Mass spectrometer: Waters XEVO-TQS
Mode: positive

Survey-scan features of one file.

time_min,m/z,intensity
9.51,832.306,1.3e8
9.51,832.498,1.3e8
9.51,833.522,1.3e8
9.51,833.778,1.3e8
9.51,833.906,1.2e8
9.51,833.394,1.2e8
9.51,833.714,1.2e8
9.51,833.266,1.2e8
9.51,834.162,1.1e8
9.51,834.546,7.3e7
9.51,834.930,7.2e7
9.51,834.866,7.0e7
9.51,834.994,6.6e7
9.51,835.186,5.7e7
9.51,836.210,3.0e7
9.51,836.338,2.8e7
9.52,832.754,1.3e8
9.52,831.538,1.3e8
9.52,833.586,1.2e8
9.52,833.458,1.2e8
9.52,834.034,1.2e8
9.52,833.970,1.2e8
9.52,831.474,1.2e8
9.52,834.290,9.7e7
9.52,834.418,9.4e7
9.52,831.410,9.3e7
9.52,834.482,8.2e7
9.52,834.674,7.1e7
9.52,834.738,7.1e7
9.52,834.610,6.7e7
9.52,835.058,6.5e7
9.52,831.346,6.4e7
9.52,835.122,6.3e7
9.52,835.378,4.6e7
9.52,835.442,4.6e7
9.52,835.506,4.3e7
9.52,835.634,3.6e7
9.52,835.954,3.6e7
9.52,836.146,3.1e7
9.63,570.259,4.3e7
9.65,570.323,4.3e7
9.65,570.451,4.1e7
9.65,570.579,3.6e7
9.65,569.939,2.8e7
9.67,570.387,4.4e7
9.67,570.515,3.8e7
9.67,570.195,3.8e7
9.67,570.067,3.6e7
9.67,570.003,3.4e7
9.68,570.707,3.1e7
9.70,570.771,2.8e7
10.44,611.993,4.7e7
10.44,609.369,3.1e7
10.57,611.481,4.3e7
10.64,535.821,4.7e7
10.64,535.757,4.5e7
10.65,536.077,4.5e7
10.65,536.269,3.7e7
10.67,536.973,2.8e7
10.67,537.101,2.7e7
10.69,610.521,5.9e7
10.71,610.393,6.4e7
10.72,536.333,3.2e7
10.78,610.329,6.9e7
10.78,610.457,6.1e7
10.78,611.033,5.6e7
10.78,610.649,5.3e7
10.78,535.565,3.9e7
10.78,536.461,3.0e7
10.78,612.441,2.7e7
10.92,611.161,5.3e7
10.97,535.693,4.4e7
10.97,535.629,4.2e7
11.01,610.009,9.4e7
11.11,535.885,4.6e7
11.11,536.141,4.4e7
11.11,536.205,4.1e7
11.13,535.949,4.9e7
11.13,536.013,4.8e7
11.18,536.397,3.0e7
